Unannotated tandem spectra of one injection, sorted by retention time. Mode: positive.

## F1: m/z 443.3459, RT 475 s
Peak m/z	INTENSITY
55.0537	62
57.0693	39
67.0534	87
69.0690	95
79.0530	23
81.0687	224
83.0843	43
93.0686	31
95.0842	139
97.0997	31
107.0839	32
109.0997	111
119.0838	35
121.0993	28
123.1151	65
135.0786	23
137.0943	76
149.0941	119
151.0733	24
163.1096	82
165.0887	1000
175.1092	26
177.0886	78
191.1042	48
205.1193	95
219.1350	23
425.3360	50
443.3454	180

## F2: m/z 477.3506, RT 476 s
Peak m/z	INTENSITY
55.0537	70
57.0694	48
67.0533	116
69.0690	182
79.0530	54
81.0687	323
83.0843	72
93.0684	83
95.0842	259
97.0998	54
107.0841	100
109.0998	139
119.0839	50
121.0995	49
123.1154	108
135.1149	54
137.0580	51
137.0941	89
139.0734	97
149.0941	111
165.0888	1000
177.0885	110
179.0677	46
191.1039	46
203.1040	68
205.1192	107
441.3307	93
459.3415	111

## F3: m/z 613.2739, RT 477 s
Peak m/z	INTENSITY
81.0688	90
93.0686	69
95.0843	95
105.0685	81
107.0842	97
119.0838	78
126.0203	656
133.0994	61
143.0837	63
145.0991	85
147.1150	75
157.0990	98
159.1147	115
171.1145	71
185.1295	80
199.1456	148
208.0608	124
209.1295	186
213.1606	106
225.1608	63
227.1401	150
227.1761	95
319.2369	180
337.2475	313
462.2606	1000
480.2711	554
498.2811	418
516.2910	173

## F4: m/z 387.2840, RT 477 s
Peak m/z	INTENSITY
55.0537	85
67.0534	132
69.0689	119
79.0532	47
81.0687	414
83.0843	46
93.0687	76
95.0842	249
105.0685	71
107.0840	62
109.0997	149
119.0840	50
121.0994	48
123.1151	95
135.0788	50
137.0942	120
149.0940	286
163.1095	125
165.0887	1000
175.1095	56
177.0888	117
189.1248	91
191.1040	86
205.1195	116
341.2786	59
359.2515	51
369.2729	52
387.2835	334

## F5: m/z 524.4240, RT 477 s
Peak m/z	INTENSITY
60.0802	50
69.0690	26
81.0687	60
86.0952	279
95.0842	34
104.1056	40
109.0997	27
124.9982	182
149.0942	29
163.1094	21
165.0888	257
184.0709	1000
205.1200	38
387.2837	170
425.3351	57
443.3454	130

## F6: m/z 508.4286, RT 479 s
Peak m/z	INTENSITY
55.0537	32
57.0693	30
60.0801	111
69.0689	52
71.0719	35
81.0687	53
83.0842	34
86.0952	261
95.0841	41
98.9830	32
104.1055	1000
109.0999	53
123.1150	27
124.9985	144
137.0938	31
149.0938	25
165.0887	610
167.0679	35
181.0249	23
184.0710	203
205.1192	55
355.2574	28
422.4607	26
427.3540	103
450.3990	20
472.3460	22

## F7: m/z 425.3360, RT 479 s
Peak m/z	INTENSITY
55.0538	55
67.0533	73
69.0689	133
81.0687	167
83.0843	63
93.0685	60
95.0841	145
97.0998	37
107.0839	48
109.0997	135
111.1155	34
119.0838	42
122.0715	28
123.1155	26
133.0991	27
137.0942	51
149.0938	39
165.0887	1000
175.0720	40
177.0894	36
189.0889	67
191.1039	37
203.1034	107
205.1189	99
217.1189	75
231.1342	32
245.1497	39
425.3348	327

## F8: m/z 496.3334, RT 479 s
Peak m/z	INTENSITY
57.0693	31
60.0802	176
71.0720	54
71.0846	25
86.0952	527
98.9828	31
104.1055	1000
124.9981	283
165.0886	93
184.0708	932
313.2691	24
478.3226	77
496.3321	380

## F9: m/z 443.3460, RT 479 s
Peak m/z	INTENSITY
55.0537	60
57.0693	30
67.0533	76
69.0690	102
81.0687	204
83.0843	49
93.0686	30
95.0842	158
97.0999	26
107.0842	34
109.0997	118
119.0840	36
123.1150	57
135.0787	28
137.0942	90
137.1302	24
149.0940	132
151.0733	27
163.1095	76
165.0887	1000
175.1091	28
177.0887	82
179.0676	46
189.1240	26
191.1041	55
205.1194	100
425.3346	49
443.3458	138

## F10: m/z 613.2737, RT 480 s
Peak m/z	INTENSITY
81.0687	85
93.0685	68
95.0842	101
105.0685	99
107.0841	90
119.0839	80
126.0203	630
133.0994	84
143.0833	67
145.0992	97
147.1150	65
157.0991	108
159.1147	117
171.1139	69
183.1142	75
185.1300	87
199.1453	141
208.0608	122
209.1295	190
213.1608	94
227.1400	141
227.1753	78
319.2375	168
337.2475	322
462.2606	1000
480.2707	598
498.2814	407
516.2908	171

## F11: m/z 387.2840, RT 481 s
Peak m/z	INTENSITY
55.0537	84
67.0534	148
69.0691	118
79.0531	48
81.0688	441
93.0685	67
95.0842	243
105.0683	98
107.0841	60
109.0996	150
119.0840	39
123.1154	103
135.0786	59
137.0943	90
149.0941	273
153.0887	48
163.1097	126
165.0888	1000
175.1092	46
177.0889	137
189.1245	104
191.1040	74
203.1036	41
205.1190	139
341.2785	75
359.2515	49
369.2724	42
387.2844	334

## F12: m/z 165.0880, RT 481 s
Peak m/z	INTENSITY
55.0538	26
67.0533	125
81.0689	56
83.0480	28
91.0530	59
103.0528	24
109.1000	141
119.0838	98
120.0791	141
120.0866	24
122.0707	93
137.0942	333
165.0887	1000

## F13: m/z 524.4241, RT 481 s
Peak m/z	INTENSITY
55.0537	23
57.0693	23
60.0802	70
67.0534	34
69.0689	41
71.0720	23
81.0687	115
86.0952	309
95.0842	66
98.9827	22
104.1055	115
109.0998	49
123.1150	35
124.9982	188
137.0942	28
149.0938	65
163.1096	42
165.0887	542
177.0886	42
184.0708	1000
191.1042	37
205.1193	65
387.2833	232
425.3342	91
443.3452	273
461.3549	35

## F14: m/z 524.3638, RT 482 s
Peak m/z	INTENSITY
57.0693	21
60.0801	59
67.0533	28
69.0690	52
81.0688	102
83.0844	25
86.0952	273
95.0842	79
104.1056	127
109.0998	59
119.0837	22
123.1151	42
124.9981	181
137.0944	28
149.0939	59
163.1095	35
165.0887	544
177.0889	45
184.0708	1000
191.1039	37
205.1192	85
219.1360	24
387.2835	245
425.3354	86
443.3453	320
461.3571	51
524.3618	77

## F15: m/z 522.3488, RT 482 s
Peak m/z	INTENSITY
60.0802	122
69.0692	26
71.0720	35
86.0953	466
98.9829	22
104.1056	757
124.9983	260
165.0886	33
184.0709	1000
504.3383	71
522.3483	328

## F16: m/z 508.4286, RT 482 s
Peak m/z	INTENSITY
55.0537	33
57.0693	38
60.0801	131
67.0535	40
69.0691	75
70.0642	57
71.0845	23
73.0636	27
81.0687	66
83.0843	39
86.0952	374
89.0586	53
95.0842	76
98.9828	35
104.1056	1000
107.0842	34
109.0993	41
124.9983	189
165.0887	778
184.0706	127
205.1197	110
338.6591	30
355.2549	38
373.2701	32
427.3505	124

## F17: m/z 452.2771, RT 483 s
Peak m/z	INTENSITY
55.0537	105
57.0693	59
67.0535	110
69.0690	201
74.0048	360
79.0531	120
81.0687	386
83.0844	61
92.0153	150
93.0686	146
95.0844	214
105.0684	52
107.0841	119
109.0998	247
116.0148	81
119.0838	58
120.0096	279
120.9937	145
121.0993	88
123.1152	70
135.1146	89
138.0203	166
149.1305	77
153.0523	83
162.0197	1000
180.0296	215
280.2953	69
298.3056	44

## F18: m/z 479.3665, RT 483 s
Peak m/z	INTENSITY
55.0538	45
57.0693	33
67.0533	66
69.0689	100
81.0687	208
83.0844	39
93.0688	32
95.0842	133
107.0839	28
109.0997	97
119.0836	27
123.1150	44
137.0942	83
137.1309	27
149.0940	99
163.1094	63
164.0809	33
165.0887	1000
166.0919	52
177.0884	65
191.1035	40
203.1039	39
205.1192	121
387.2832	184
425.3351	75
443.3448	177
461.3533	52
479.3639	33

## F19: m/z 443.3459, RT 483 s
Peak m/z	INTENSITY
55.0537	55
57.0693	34
67.0533	77
69.0690	93
81.0687	189
83.0843	44
93.0686	34
95.0842	139
107.0839	39
109.0996	108
119.0839	37
121.0994	29
123.1151	60
135.0785	28
137.0943	72
137.1307	29
149.0941	133
151.0733	28
163.1094	79
165.0887	1000
175.1090	29
177.0886	71
189.1246	42
191.1033	47
203.1034	28
205.1192	83
425.3344	70
443.3454	184

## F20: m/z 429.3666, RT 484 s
Peak m/z	INTENSITY
55.0536	21
67.0533	28
69.0689	39
81.0687	28
83.0844	21
95.0842	34
109.0996	43
119.0838	29
137.0943	104
149.0941	157
165.0887	1000
205.1197	36

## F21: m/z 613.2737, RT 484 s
Peak m/z	INTENSITY
81.0686	92
95.0842	83
105.0683	108
107.0840	100
119.0839	91
126.0202	677
133.0991	80
143.0837	70
145.0990	95
157.0989	112
159.1143	148
169.0989	70
171.1139	101
183.1143	87
185.1300	101
199.1453	113
208.0608	146
209.1297	228
211.1453	73
213.1606	128
227.1398	208
227.1744	82
319.2373	181
337.2468	317
462.2606	1000
480.2708	614
498.2805	399
516.2915	169

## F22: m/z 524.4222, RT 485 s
Peak m/z	INTENSITY
57.0693	31
60.0801	167
71.0720	52
71.0845	21
86.0952	507
98.9828	32
104.1055	1000
124.9981	258
165.0887	28
184.0707	973
506.3530	77

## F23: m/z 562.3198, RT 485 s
Peak m/z	INTENSITY
60.0801	30
71.0721	35
86.0952	209
104.1056	1000
503.2456	254
562.3188	215

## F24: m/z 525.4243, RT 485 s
Peak m/z	INTENSITY
57.0693	39
60.0801	178
71.0720	63
86.0952	522
87.0985	76
98.9827	34
104.1055	1000
105.1088	138
124.9981	310
165.0887	28
184.0707	969
185.0743	143
506.3537	26
507.3560	64

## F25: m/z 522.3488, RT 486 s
Peak m/z	INTENSITY
60.0801	157
69.0689	31
71.0720	52
86.0952	513
98.9825	31
104.1055	1000
124.9981	257
184.0708	967
504.3376	93
522.3475	430

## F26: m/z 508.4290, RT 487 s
Peak m/z	INTENSITY
55.0537	29
60.0801	47
67.0533	30
69.0689	30
81.0687	38
86.0952	112
95.0843	31
104.1055	496
107.0841	20
109.0995	34
124.9980	68
137.0942	40
165.0887	1000
184.0711	96
205.1198	61
355.2572	33
427.3507	132
445.3645	31

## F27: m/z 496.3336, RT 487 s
Peak m/z	INTENSITY
57.0694	50
60.0801	167
69.0688	31
71.0719	38
71.0845	41
81.0688	65
83.0842	31
85.0998	24
86.0952	472
95.0843	40
98.9830	31
104.1055	1000
109.0995	44
116.0688	39
124.9981	245
137.0941	31
165.0887	370
184.0708	933
478.3212	77
496.3322	396

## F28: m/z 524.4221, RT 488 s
Peak m/z	INTENSITY
57.0694	35
60.0801	168
71.0720	52
81.0688	22
86.0952	496
98.9828	23
104.1055	983
124.9981	285
165.0886	68
184.0708	1000
387.2831	27
443.3456	41
506.3531	82

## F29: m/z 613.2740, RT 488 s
Peak m/z	INTENSITY
81.0687	84
93.0685	80
95.0842	88
105.0684	97
107.0840	108
119.0839	101
121.0994	51
126.0202	646
131.0835	66
133.0995	58
145.0991	94
157.0988	114
159.1146	119
171.1144	80
183.1144	81
185.1298	90
199.1454	118
208.0608	130
209.1296	202
213.1602	110
227.1397	137
227.1761	97
319.2373	166
337.2471	328
462.2603	1000
480.2705	580
498.2805	401
516.2924	162

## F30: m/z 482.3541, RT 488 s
Peak m/z	INTENSITY
57.0329	23
57.0693	99
60.0801	108
62.0593	75
71.0721	36
71.0846	84
81.0686	33
85.0999	48
86.0952	250
95.0843	40
98.9829	35
104.1056	1000
124.9981	152
184.0705	135
310.3050	46
341.3000	333
421.2655	23
482.3539	280

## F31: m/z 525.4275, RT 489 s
Peak m/z	INTENSITY
57.0693	35
60.0801	173
71.0719	56
71.0845	20
81.0687	31
86.0952	501
87.0985	71
95.0843	29
98.9827	39
104.1055	1000
105.1087	143
124.9981	296
165.0886	120
166.0921	24
184.0707	973
185.0743	147
387.2826	24
388.2855	22
443.3452	32
444.3482	42
506.3527	22
507.3559	57

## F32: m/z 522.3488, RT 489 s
Peak m/z	INTENSITY
55.0537	29
60.0802	156
69.0690	33
71.0720	52
81.0687	28
86.0952	469
95.0844	37
98.9829	27
104.1056	1000
124.9981	284
165.0885	41
184.0708	944
459.3413	28
504.3370	87
522.3477	404

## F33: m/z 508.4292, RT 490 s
Peak m/z	INTENSITY
55.0538	54
60.0802	71
67.0534	34
69.0691	64
71.0847	23
81.0687	69
83.0844	39
86.0951	221
93.0684	29
95.0841	65
97.0998	25
104.1055	655
105.0680	24
109.0997	56
119.0834	32
123.1157	29
124.9981	136
137.0942	46
149.1307	33
165.0887	1000
184.0706	86
205.1197	90
233.2305	24
259.9310	28
367.3146	52
374.7428	33
378.9628	24
427.3521	159

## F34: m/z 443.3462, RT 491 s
Peak m/z	INTENSITY
55.0537	61
57.0694	46
67.0534	68
69.0690	120
81.0687	201
83.0844	45
93.0685	30
95.0842	132
97.0998	38
107.0841	49
109.0997	107
119.0835	40
121.0994	26
123.1149	62
135.1149	29
137.0943	86
137.1309	25
149.0940	146
151.0732	74
163.1097	82
165.0887	1000
177.0887	65
179.0676	28
191.1039	68
203.1041	30
205.1190	94
425.3347	68
443.3454	155

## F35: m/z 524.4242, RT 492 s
Peak m/z	INTENSITY
57.0693	42
60.0802	172
71.0720	55
71.0845	22
81.0687	34
86.0952	510
95.0844	28
98.9827	26
104.1056	992
124.9982	284
165.0889	128
184.0708	1000
387.2829	42
443.3452	81
506.3531	81

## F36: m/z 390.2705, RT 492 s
Peak m/z	INTENSITY
69.0689	36
81.0687	24
95.0839	22
109.1000	66
119.0838	26
121.0632	83
126.0201	33
136.0865	87
137.0942	110
149.0935	38
164.0809	355
165.0887	1000
166.0930	30
177.0882	28
191.1038	25
201.1241	23
203.1025	23
205.1188	68
344.2639	72
372.2586	89
390.2702	782

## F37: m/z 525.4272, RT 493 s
Peak m/z	INTENSITY
57.0693	42
60.0801	158
69.0690	25
71.0720	53
71.0845	26
81.0687	53
86.0952	507
87.0985	69
95.0842	39
98.9827	34
104.1056	985
105.1088	139
109.0998	25
124.9982	292
149.0941	24
165.0887	205
166.0925	43
184.0708	1000
185.0744	152
205.1194	22
387.2829	35
388.2863	48
426.3382	23
443.3455	64
444.3487	79
462.3578	27
506.3532	30
507.3562	76

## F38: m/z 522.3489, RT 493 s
Peak m/z	INTENSITY
55.0538	42
57.0692	25
60.0802	114
69.0690	44
71.0720	57
81.0688	58
84.0803	22
86.0952	510
93.0687	39
95.0842	113
104.1055	1000
107.0841	26
118.1291	24
121.0172	26
123.1148	24
124.9981	263
165.0889	135
167.9618	29
179.0680	31
184.0708	924
184.8897	25
274.1744	24
285.7299	26
441.3286	53
459.3409	114
504.3358	69
522.3468	359

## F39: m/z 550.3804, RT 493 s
Peak m/z	INTENSITY
55.0537	32
60.0801	166
67.0533	27
69.0689	36
71.0719	40
81.0686	34
83.0845	30
86.0952	466
95.0843	26
98.9828	29
104.1056	890
108.0462	46
109.0995	30
124.9982	265
165.0889	155
184.0708	1000
322.3050	85
334.3067	36
386.3023	75
398.3016	65
486.3884	50
532.3675	71
550.3786	429

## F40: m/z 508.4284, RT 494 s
Peak m/z	INTENSITY
55.0538	33
60.0802	125
67.0534	22
69.0690	49
71.0719	62
81.0687	44
86.0952	360
95.0842	31
97.1000	25
98.9828	44
104.1056	1000
124.9981	227
137.0952	29
165.0887	536
181.0235	27
184.0707	194
205.1193	43
427.3511	77

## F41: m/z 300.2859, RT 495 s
Peak m/z	INTENSITY
57.0694	134
62.0594	1000
67.0534	26
71.0846	97
81.0689	26
83.0844	25
85.1000	39
95.0844	36
282.2753	33
283.2583	89
300.2857	251

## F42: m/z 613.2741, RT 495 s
Peak m/z	INTENSITY
81.0689	84
93.0686	78
95.0844	91
105.0685	66
107.0841	114
119.0839	89
126.0202	667
131.0836	81
133.0990	72
145.0990	98
157.0993	126
159.1145	109
171.1142	68
183.1147	78
185.1301	78
199.1456	147
208.0611	152
209.1296	240
211.1449	59
213.1616	81
227.1401	163
227.1758	78
319.2374	182
337.2474	319
462.2608	1000
480.2706	652
498.2812	473
516.2912	205

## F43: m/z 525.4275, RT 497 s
Peak m/z	INTENSITY
57.0693	45
60.0802	167
69.0691	35
71.0721	46
71.0846	29
81.0689	65
86.0953	481
87.0986	80
95.0842	55
98.9828	34
104.1056	961
105.1089	147
109.0997	42
124.9982	285
149.0944	39
163.1096	30
165.0888	299
166.0922	85
179.0680	74
184.0709	1000
185.0745	152
205.1186	32
387.2849	43
388.2854	40
426.3409	33
443.3452	96
444.3482	136
507.3561	73

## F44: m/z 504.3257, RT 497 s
Peak m/z	INTENSITY
55.0538	76
67.0534	120
69.0690	66
79.0532	64
81.0688	333
93.0685	116
95.0843	327
105.0685	87
107.0841	111
109.0997	141
119.0839	71
121.0997	81
123.1153	143
133.0991	75
135.1152	56
147.1146	43
149.1304	43
151.0733	81
154.0606	97
169.0838	64
181.0839	48
182.0550	66
197.0782	1000
231.0975	57
235.0933	61
237.1086	108
371.2521	62
469.2889	52

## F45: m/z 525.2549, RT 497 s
Peak m/z	INTENSITY
57.0694	41
60.0802	154
67.0534	27
69.0689	33
71.0720	56
71.0846	26
81.0687	77
86.0952	539
87.0985	42
95.0842	55
98.9828	38
104.1056	927
105.1089	80
109.0996	39
124.9981	301
149.0941	31
165.0887	281
166.0922	42
179.0679	63
184.0708	1000
185.0743	91
205.1197	36
387.2840	42
425.3357	26
443.3450	107
444.3485	77
506.3522	39
507.3558	35

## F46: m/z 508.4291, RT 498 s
Peak m/z	INTENSITY
57.0696	23
60.0800	89
67.0536	35
69.0690	28
71.0719	33
81.0686	41
83.0842	28
86.0952	249
95.0841	45
104.1056	684
109.0998	37
119.0840	36
124.9980	196
137.0941	58
163.0732	22
165.0888	1000
181.0236	21
184.0710	135
205.1196	72
427.3528	132

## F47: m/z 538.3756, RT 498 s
Peak m/z	INTENSITY
57.0694	29
59.0598	24
60.0774	23
60.0801	154
71.0719	44
71.0846	24
86.0953	494
95.0839	37
98.9828	23
104.1056	955
109.1000	23
124.9982	277
165.0887	56
184.0708	1000
475.3362	54
520.3690	68
538.3792	408

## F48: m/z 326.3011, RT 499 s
Peak m/z	INTENSITY
55.0538	83
57.0692	27
62.0594	1000
67.0534	41
69.0690	105
81.0688	52
83.0845	56
95.0842	47
97.0999	41
109.0996	30
121.0988	24
308.2901	44
309.2751	71
326.3011	274

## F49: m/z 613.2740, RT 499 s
Peak m/z	INTENSITY
81.0687	92
93.0686	87
95.0841	105
105.0682	111
107.0842	108
119.0838	90
121.0996	74
126.0202	637
131.0838	73
133.0994	80
145.0986	94
147.1147	76
157.0990	118
159.1147	124
169.0989	78
183.1144	78
185.1299	80
199.1454	120
208.0609	144
209.1292	239
213.1607	118
227.1401	193
319.2374	211
337.2478	345
462.2604	1000
480.2708	614
498.2815	426
516.2931	180

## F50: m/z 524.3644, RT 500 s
Peak m/z	INTENSITY
57.0694	34
60.0802	143
67.0534	28
69.0691	43
71.0719	44
71.0846	25
81.0687	88
86.0952	473
95.0843	69
98.9828	25
104.1056	899
109.0995	48
123.1146	27
124.9981	258
137.0941	23
149.0942	47
163.1092	35
165.0887	421
177.0888	37
179.0679	38
184.0708	1000
205.1194	55
387.2831	82
425.3343	65
443.3451	266
461.3551	28
506.3531	67
524.3637	350

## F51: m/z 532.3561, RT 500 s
Peak m/z	INTENSITY
55.0538	69
67.0533	74
81.0688	176
93.0685	100
95.0843	182
104.1057	64
105.0683	97
107.0841	156
109.0999	155
123.1146	72
130.0784	57
133.8976	55
135.1151	64
149.1305	77
151.0727	108
154.0599	67
189.0883	84
197.0784	1000
207.0994	82
234.1829	59
237.1095	78
259.1529	66
340.9862	68
399.3214	140
454.9937	71
455.2938	92
520.6109	66

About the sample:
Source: Mus musculus
Instrument: Q Exactive
Project: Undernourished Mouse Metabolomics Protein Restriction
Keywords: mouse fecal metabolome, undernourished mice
